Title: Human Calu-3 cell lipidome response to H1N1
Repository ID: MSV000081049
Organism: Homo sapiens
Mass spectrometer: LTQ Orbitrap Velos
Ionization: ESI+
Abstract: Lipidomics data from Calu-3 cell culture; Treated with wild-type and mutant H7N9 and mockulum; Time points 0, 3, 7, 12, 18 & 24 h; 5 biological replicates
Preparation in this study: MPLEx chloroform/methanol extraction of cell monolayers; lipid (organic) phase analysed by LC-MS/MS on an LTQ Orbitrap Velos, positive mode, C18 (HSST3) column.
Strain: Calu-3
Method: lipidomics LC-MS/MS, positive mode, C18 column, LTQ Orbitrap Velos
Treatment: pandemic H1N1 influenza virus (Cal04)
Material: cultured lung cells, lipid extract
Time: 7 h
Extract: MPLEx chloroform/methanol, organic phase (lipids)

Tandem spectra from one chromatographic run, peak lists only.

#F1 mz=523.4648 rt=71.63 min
109.1294		9
111.1172		9
123.0632		20
137.1206		15
151.1443		10
211.2505		87
221.2078		15
239.1762		100
240.1096		12
285.2522		7

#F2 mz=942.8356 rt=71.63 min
95.0844		59
97.1000		28
109.0998		41
121.0996		30
135.1150		33
615.5261		32
617.5421		41
629.5415		51
643.5558		100
645.5728		52

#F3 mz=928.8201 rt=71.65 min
93.0687		34
95.0843		75
109.0998		47
121.0996		46
341.3004		46
579.5264		84
605.5416		97
627.5251		100
629.5408		45
655.5573		62

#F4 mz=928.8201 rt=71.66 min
579.5616		33
603.7078		5
605.6603		61
607.6305		8
627.6056		40
629.6001		19
631.5729		5
655.6461		23
893.8741		9
911.8525		100

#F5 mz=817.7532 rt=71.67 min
95.0843		8
97.0999		16
109.0999		6
111.1155		7
121.0998		3
135.1154		4
184.0706		100
185.0741		13
257.2433		7

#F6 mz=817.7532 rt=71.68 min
293.3077		6
321.2731		4
535.5459		48
537.6479		9
549.5435		19
561.5684		100
563.6044		79
575.5690		15
589.6001		43
799.8544		10

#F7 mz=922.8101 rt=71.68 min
623.5474		71
625.6625		88
638.5013		75
639.5210		79
640.7070		100
652.6754		77
654.6838		65
666.6063		65
905.1814		76
913.6006		52

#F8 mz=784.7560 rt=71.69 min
184.0726		12
392.3294		6
450.4331		4
516.5024		5
672.7150		7
714.7823		6
739.0496		4
766.7269		23
767.8684		11
784.7454		100

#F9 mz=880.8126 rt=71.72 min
95.0843		6
109.0998		5
184.0707		100
552.4978		4
578.5143		11
579.5192		12
580.5301		10
581.5333		11
606.5447		15
607.5484		18

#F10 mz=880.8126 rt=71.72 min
184.0777		22
552.5688		26
578.5632		59
579.5935		100
580.5781		59
581.6383		37
605.6132		25
606.5535		73
607.6602		83
863.7145		24

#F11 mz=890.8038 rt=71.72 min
95.0843		37
109.0998		28
121.0996		18
577.5101		44
589.5098		46
591.5253		100
593.5406		18
603.5262		40
605.5417		30
617.5414		54

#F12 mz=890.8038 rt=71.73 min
563.6520		31
577.7777		32
578.7548		38
605.7220		42
607.9347		69
608.8782		58
632.7477		38
633.6315		48
634.6678		100
872.8101		42

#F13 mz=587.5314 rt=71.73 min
95.0844		31
97.1000		64
109.0998		23
111.1154		34
121.0994		8
123.1153		13
125.1308		9
135.1150		9
137.1307		8
587.5320		100

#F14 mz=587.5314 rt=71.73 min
149.1751		11
163.1226		12
289.3329		30
305.2763		21
307.2887		100
319.3366		18
321.2753		19
447.4895		13
529.5465		38
569.7121		28

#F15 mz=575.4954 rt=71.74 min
95.0844		100
97.1000		38
109.0998		61
121.0995		46
123.1152		40
135.1149		39
137.1306		21
149.1303		20
263.2331		19
575.4950		100

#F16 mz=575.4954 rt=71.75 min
135.0853		24
237.2743		51
239.1968		36
245.2143		36
263.1620		57
265.1674		49
313.2119		51
319.2829		100
339.2230		88
501.5288		23

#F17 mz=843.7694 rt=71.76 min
95.0844		26
97.1000		21
109.0998		21
111.1154		11
121.0995		9
123.1153		13
184.0706		100
185.0742		9
587.5314		15
843.7729		27

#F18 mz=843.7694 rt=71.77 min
513.5780		14
527.4783		9
529.6583		9
531.6000		15
569.5991		9
587.6382		100
601.5060		55
615.6486		9
769.8862		9
825.8395		25

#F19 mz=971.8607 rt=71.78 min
639.7048		24
641.7336		34
643.8470		21
689.7079		27
703.6569		22
705.7523		54
910.8839		22
912.6493		22
952.9808		100
954.0249		51

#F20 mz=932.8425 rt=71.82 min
95.0844		28
109.0998		20
135.1151		15
184.0706		18
265.2491		18
604.5293		51
605.5324		48
631.5546		29
632.5607		83
633.5634		100

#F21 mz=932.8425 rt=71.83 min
603.5618		18
604.6202		53
605.6384		59
606.7128		5
630.5747		5
631.6226		30
632.6367		83
633.6503		100
659.7560		6
915.8468		72

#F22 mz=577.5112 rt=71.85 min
93.0688		17
95.0844		100
97.1000		39
107.0842		15
109.0998		59
111.1154		13
121.0996		36
123.1152		23
135.1150		29
149.1304		12

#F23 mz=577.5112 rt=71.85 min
135.0785		9
149.0764		8
151.1119		6
165.1560		6
239.2210		48
247.2062		22
265.2477		100
313.3421		25
321.2917		26
503.5216		13

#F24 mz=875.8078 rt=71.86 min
95.0839		18
109.1003		8
184.0705		100
185.0738		29
186.0742		11
390.3868		7
575.4990		16
576.5000		22
578.5090		14
602.5096		14

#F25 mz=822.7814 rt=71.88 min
524.3135		20
525.4498		25
549.6707		100
564.5492		21
616.3905		33
660.7381		45
704.3839		28
763.5359		50
764.6989		48
804.5657		31

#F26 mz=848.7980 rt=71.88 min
95.0843		10
109.1003		6
123.1143		6
184.0705		100
185.0746		10
265.2501		6
398.9913		13
549.4787		32
575.4943		29
577.5096		19

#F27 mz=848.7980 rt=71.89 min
596.2822		58
638.4700		13
655.4429		82
709.4906		29
807.6218		74
815.9407		54
821.7764		43
826.5300		90
830.9003		17
831.7769		100

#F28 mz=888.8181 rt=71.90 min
95.0843		33
97.0999		19
109.0997		22
111.1154		11
121.0994		11
123.1149		16
135.1153		10
184.0705		100
604.5256		11
632.5620		11

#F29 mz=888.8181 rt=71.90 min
341.3634		6
558.6919		14
576.8236		9
603.7067		36
604.6641		77
605.6188		21
606.5529		28
631.7069		38
632.7200		100
871.0442		52

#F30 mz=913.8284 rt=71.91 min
93.0689		19
95.0844		100
97.1000		46
109.0998		83
111.1155		21
121.0997		50
123.1153		38
135.1150		38
149.1305		20
184.0706		90

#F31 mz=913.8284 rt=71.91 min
555.5358		13
575.5624		14
583.6059		10
601.5002		24
603.5801		41
629.5630		59
631.5884		100
657.5569		83
895.9434		53
897.0549		16

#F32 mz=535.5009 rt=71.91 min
95.0842		14
97.0999		31
109.0999		14
111.1152		16
121.0994		9
123.1151		7
135.1151		8
219.2089		9
237.2175		7
535.5024		100

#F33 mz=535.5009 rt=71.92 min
155.1093		34
207.1135		25
219.2420		30
281.3430		100
286.2227		28
295.2354		46
299.1658		24
307.2511		37
477.3059		36
492.0665		29

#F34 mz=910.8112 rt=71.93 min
184.0703		100
185.0743		19
585.7382		14
587.3915		15
604.5229		21
605.5345		28
606.5565		32
626.5146		25
628.5286		34
848.1678		14

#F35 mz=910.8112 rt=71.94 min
565.6601		78
599.6735		23
600.5687		21
625.5837		79
626.6512		46
627.5729		100
628.6488		60
653.6508		30
654.7380		21
893.7881		93

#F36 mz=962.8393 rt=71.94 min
100.1106		7
311.2901		100
653.4804		5
657.5565		6
658.5778		8
660.5936		5
679.5663		8
680.5603		11
758.0564		5
801.6584		5

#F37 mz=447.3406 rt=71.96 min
209.0373		31
223.1199		27
288.9983		100
388.7966		30
397.4619		26
403.4319		34
429.4797		99
430.4446		44
431.1987		64
438.3442		57

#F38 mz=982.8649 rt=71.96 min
95.0844		71
97.1001		29
109.0999		51
121.0996		41
123.1153		33
135.1150		37
265.2492		27
601.5110		64
683.5881		100
685.6032		90

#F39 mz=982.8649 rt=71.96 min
601.6227		18
603.6102		9
629.5648		5
655.5870		11
657.7323		6
683.7563		39
685.7488		21
947.8673		7
965.0284		10
965.9167		100

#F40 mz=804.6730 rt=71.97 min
184.0353		100
185.1041		3
786.8445		6

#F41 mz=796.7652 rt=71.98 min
184.0908		100
486.6694		19
523.5726		54
526.5833		34
602.2437		18
737.6285		74
768.7183		27
769.9387		16
778.9286		70
779.7970		16

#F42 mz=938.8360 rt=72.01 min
589.6191		24
591.6584		11
592.6621		18
593.6670		22
639.4722		14
651.5746		9
653.6492		15
654.5591		5
655.6185		7
921.8677		100

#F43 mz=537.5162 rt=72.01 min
141.1355		15
155.0444		22
169.2153		11
221.1970		9
225.1372		36
239.2520		28
263.2391		22
281.2469		100
297.2907		34
519.4718		14

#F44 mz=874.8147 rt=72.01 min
95.0843		5
109.0996		4
184.0706		100
185.0740		19
186.0749		6
265.2490		3
575.4954		17
577.5117		8
601.5090		9
603.5206		4

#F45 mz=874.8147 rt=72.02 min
187.1393		40
206.1850		49
313.3389		71
319.1729		41
447.5347		47
539.6385		59
598.6830		65
705.5485		51
741.2948		48
856.8484		100

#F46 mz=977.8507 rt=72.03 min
441.3120		45
501.3850		31
603.6685		34
698.4860		27
809.7803		30
933.6019		50
937.4912		77
950.6511		36
959.0090		77
960.0111		100

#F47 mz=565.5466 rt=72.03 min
95.0844		100
97.1000		48
109.0997		62
111.1151		18
123.1155		25
137.1302		14
282.2751		88
309.3229		16
310.3058		86
565.5533		24

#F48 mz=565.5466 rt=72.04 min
155.1638		29
169.2148		24
183.1158		21
197.2301		23
225.1983		27
253.2737		35
281.1995		31
297.2419		44
309.1790		100
325.3369		26

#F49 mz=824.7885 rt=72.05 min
184.1403		22
550.7084		26
551.5627		100
552.5046		15
565.6353		15
579.7679		17
765.7863		34
766.6200		18
806.8478		17
807.7751		18

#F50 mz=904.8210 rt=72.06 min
95.0844		29
109.0998		19
184.0706		29
265.2490		16
577.5103		24
579.5247		17
603.5259		70
605.5415		100
607.5566		20
631.5562		37

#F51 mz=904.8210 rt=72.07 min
575.5927		9
577.6122		30
579.5718		18
603.6671		66
604.5503		4
605.5903		100
607.6195		27
631.6436		28
633.6225		7
887.9893		21

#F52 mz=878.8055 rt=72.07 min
95.0844		18
97.0999		12
109.0996		12
123.1151		9
184.0705		100
239.2332		8
551.4952		10
577.5105		55
579.5259		56
605.5416		58

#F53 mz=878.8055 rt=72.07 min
184.1092		5
255.1526		7
551.4265		5
577.6338		6
578.4926		5
579.4938		15
605.6627		8
695.6642		11
819.6909		100
862.0325		9

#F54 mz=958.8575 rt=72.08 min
95.0843		100
97.1000		47
109.0998		73
121.0996		46
135.1149		52
631.5482		52
657.5634		52
658.5744		59
659.5813		94
661.5937		51

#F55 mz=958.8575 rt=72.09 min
603.5818		10
629.5609		9
630.6823		10
631.7278		10
657.6448		13
658.6483		15
659.6570		32
924.0083		10
940.9229		20
941.9105		100

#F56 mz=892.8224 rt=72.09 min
95.0844		100
97.1000		47
109.0999		74
121.0996		22
123.1153		35
135.1151		25
311.2321		30
592.5300		29
594.5450		26
620.5611		29

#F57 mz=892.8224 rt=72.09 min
311.2213		30
565.7069		73
566.6023		54
591.6724		81
592.6640		100
594.7032		77
620.7107		76
637.7388		57
875.7667		38
877.1080		59

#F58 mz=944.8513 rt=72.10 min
95.0844		28
97.1000		16
109.0998		21
121.0995		15
135.1150		16
265.2489		19
603.5256		28
617.5417		47
631.5569		44
645.5726		100

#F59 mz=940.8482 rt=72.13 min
591.7014		8
592.6770		10
593.6567		11
613.7363		5
640.7548		5
641.6801		5
655.6074		4
659.6747		4
923.0028		9
923.9218		100

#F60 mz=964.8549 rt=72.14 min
311.2595		100
569.6327		17
577.8567		16
600.5813		30
628.7701		17
629.6661		21
656.4219		19
678.6080		15
679.5081		51
947.1431		40

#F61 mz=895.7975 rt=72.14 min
95.0843		17
184.0706		31
201.1607		21
203.1764		27
215.1762		17
295.2376		17
313.2481		100
315.2637		61
565.5475		21
895.7964		63

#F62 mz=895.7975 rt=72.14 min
563.6115		54
565.6295		100
566.5796		21
611.5558		36
613.5778		47
625.6509		18
639.6158		40
653.6511		27
655.6182		32
877.8779		56

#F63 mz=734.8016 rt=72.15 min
184.0071		30
674.4719		5
716.9740		22
717.8362		100

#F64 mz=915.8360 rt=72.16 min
95.0838		9
96.8573		6
124.9982		9
149.1315		7
184.0704		100
185.0746		12
236.9603		8
336.0108		6
411.4273		7
834.6052		8

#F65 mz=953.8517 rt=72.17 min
490.5353		40
560.7219		37
655.5403		49
698.5884		42
709.6804		37
836.3031		38
897.0758		64
899.0659		41
936.0959		100
936.9395		54

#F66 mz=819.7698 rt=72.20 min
95.0842		6
97.1000		36
109.0997		5
111.1154		22
125.1301		5
184.0708		48
185.0743		5
257.2439		100
551.5014		8
563.5229		11

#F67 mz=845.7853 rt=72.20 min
95.0843		21
97.1000		48
109.0998		18
111.1154		26
135.1148		11
149.1306		9
184.0707		100
185.0742		9
257.2440		25
845.7768		10

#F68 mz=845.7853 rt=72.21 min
321.2224		7
563.5501		73
571.6879		3
577.5472		20
589.5598		100
603.5221		4

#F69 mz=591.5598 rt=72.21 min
95.0844		34
97.1000		100
98.1033		23
109.0999		26
111.1155		51
112.1187		11
121.0995		14
123.1153		11
125.1309		9
135.1149		12

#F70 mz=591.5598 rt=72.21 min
135.0724		20
265.2020		26
289.2127		31
290.3473		48
291.2431		24
307.2500		77
308.2921		100
309.2776		60
323.3146		18
335.3297		17

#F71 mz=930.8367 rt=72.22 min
573.5352		34
607.6793		100
629.6913		48
637.5399		44
638.7303		37
647.7053		40
747.5742		53
847.9111		50
912.7808		79
913.8850		39

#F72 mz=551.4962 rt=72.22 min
95.0844		80
97.1001		26
109.0999		60
111.1154		9
123.1153		31
137.1307		15
151.1460		7
239.2336		33
495.2574		9
551.4953		100

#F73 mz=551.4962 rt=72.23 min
123.1455		5
125.1078		4
137.1111		6
151.1287		5
165.1520		5
239.1768		100
240.2104		4
297.3142		3
495.2410		16

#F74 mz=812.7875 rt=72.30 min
184.1199		24
432.1830		24
488.1572		39
489.2699		52
566.4274		21
720.4436		29
744.7695		40
752.8483		22
754.7440		20
794.8098		100

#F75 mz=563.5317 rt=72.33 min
95.0844		31
97.1000		100
109.0999		24
111.1154		48
121.0997		11
123.1150		13
135.1149		8
149.1305		8
265.2480		11
563.5306		44

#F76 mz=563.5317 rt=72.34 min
135.1130		15
155.1263		19
191.1139		18
225.1802		19
263.2795		12
265.1584		17
281.1993		47
289.2740		48
307.2365		100
323.3217		25

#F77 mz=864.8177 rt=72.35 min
537.5516		15
563.6586		18
564.6729		35
565.6074		56
577.6969		12
579.6567		15
590.6716		51
591.5112		75
846.6217		7
847.8479		100

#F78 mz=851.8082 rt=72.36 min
95.0843		10
153.0940		7
179.9173		7
184.0708		100
303.1354		9
463.5323		7
552.4919		21
557.2111		7
577.5029		12
578.5145		42

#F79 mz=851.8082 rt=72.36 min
327.3848		31
371.3627		56
489.5420		39
501.7932		100
552.2222		57
568.6448		42
617.7357		42
696.7734		34
740.8097		36
830.9962		41

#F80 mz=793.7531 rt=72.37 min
183.9975		77
259.2567		46
609.7156		51
631.7167		49
669.7213		62
695.6827		49
705.4014		87
749.3062		45
765.4653		62
775.7172		100

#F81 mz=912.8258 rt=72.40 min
599.6418		35
600.5342		51
601.5844		44
627.5907		100
628.7112		90
629.7441		56
630.5873		30
655.7227		62
656.7478		67
884.9918		42

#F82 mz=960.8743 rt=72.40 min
95.0843		38
109.0997		29
121.0996		21
604.5303		36
605.5326		36
632.5616		34
633.5639		35
660.5905		95
661.5940		100
687.6094		22

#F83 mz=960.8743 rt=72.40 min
604.5985		37
605.5953		35
632.6307		33
633.6521		42
659.6382		35
660.6703		86
661.6718		100
686.7755		20
687.6601		29
943.9019		83

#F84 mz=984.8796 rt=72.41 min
95.0844		31
97.1000		14
109.0998		22
121.0996		17
135.1150		15
265.2492		22
601.5110		20
603.5262		46
685.6032		100
687.6191		23

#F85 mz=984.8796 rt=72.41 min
601.5878		22
603.5385		41
629.6167		9
631.6207		8
657.7169		12
685.6552		100
687.6755		18
713.7545		7
949.9115		7
967.9027		68

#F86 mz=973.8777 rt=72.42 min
489.5453		47
643.9002		38
646.5203		32
690.7758		56
703.7057		60
734.5844		32
896.9774		34
913.2657		33
955.4418		100
956.2864		97

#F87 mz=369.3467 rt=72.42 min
95.0844		32
109.0998		40
123.1153		19
135.1150		44
147.1148		59
149.1304		23
161.1303		55
175.1457		24
259.2385		19
369.3466		100

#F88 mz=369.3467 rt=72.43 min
161.1033		51
189.1184		46
203.1716		40
215.1531		44
233.2321		61
243.2191		100
257.2256		60
259.2469		62
273.2648		52
287.2448		65

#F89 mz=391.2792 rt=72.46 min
127.9829		20
163.1468		27
195.0892		100
291.2702		34
298.0350		22
303.3172		28
356.3769		20
373.4300		79
378.9131		16
382.0329		59

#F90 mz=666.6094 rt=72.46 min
159.8809		14
187.0932		14
229.7836		13
311.2903		100
496.2649		19
497.2665		30
498.2709		31
554.3316		26
593.4539		13
610.3756		14

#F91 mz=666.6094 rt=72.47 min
309.2741		22
311.3433		94
540.5391		23
554.2249		16
609.3516		31
610.4793		100
647.9393		44
648.6011		23
649.5444		82
657.8938		16

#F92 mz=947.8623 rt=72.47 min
95.0846		57
97.1000		34
109.0996		32
115.0612		28
135.1152		31
184.0706		60
293.2238		50
311.2323		100
690.7018		27
691.7037		41

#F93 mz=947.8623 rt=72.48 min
311.2765		68
591.6542		28
617.7167		23
619.6906		100
620.6294		32
623.6615		25
664.7739		23
677.7324		17
685.6350		18
929.7650		40

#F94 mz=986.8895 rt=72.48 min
93.0685		23
95.0843		100
96.0875		22
97.0999		38
107.0840		24
109.0998		56
121.0995		48
123.1151		28
135.1148		41
687.6100		21

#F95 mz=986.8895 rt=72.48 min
602.5518		28
603.5368		25
604.6196		16
605.5575		15
686.6793		53
687.6255		69
688.7625		24
689.7360		20
968.8711		22
969.9500		100

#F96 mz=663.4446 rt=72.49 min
551.3823		18
607.4004		100

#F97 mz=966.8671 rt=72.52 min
617.7230		6
619.7369		5
620.7242		16
621.7324		13
682.7002		7
683.7657		9
685.6378		5
709.6726		6
949.0265		6
949.9913		100

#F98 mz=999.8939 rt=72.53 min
392.4147		51
715.7795		27
742.8322		32
941.0369		31
963.8704		47
967.9244		30
981.1152		100
982.0448		54
983.0369		55
990.5010		28

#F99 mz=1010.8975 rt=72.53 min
95.0844		71
109.0998		49
121.0996		36
123.1152		29
135.1149		31
601.5104		75
627.5249		30
629.5417		28
711.6188		100
713.6348		94

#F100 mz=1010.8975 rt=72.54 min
601.5251		17
627.5623		9
683.7383		9
685.6404		10
687.7303		7
711.6841		36
713.7032		23
976.0121		9
993.3533		7
993.9769		100
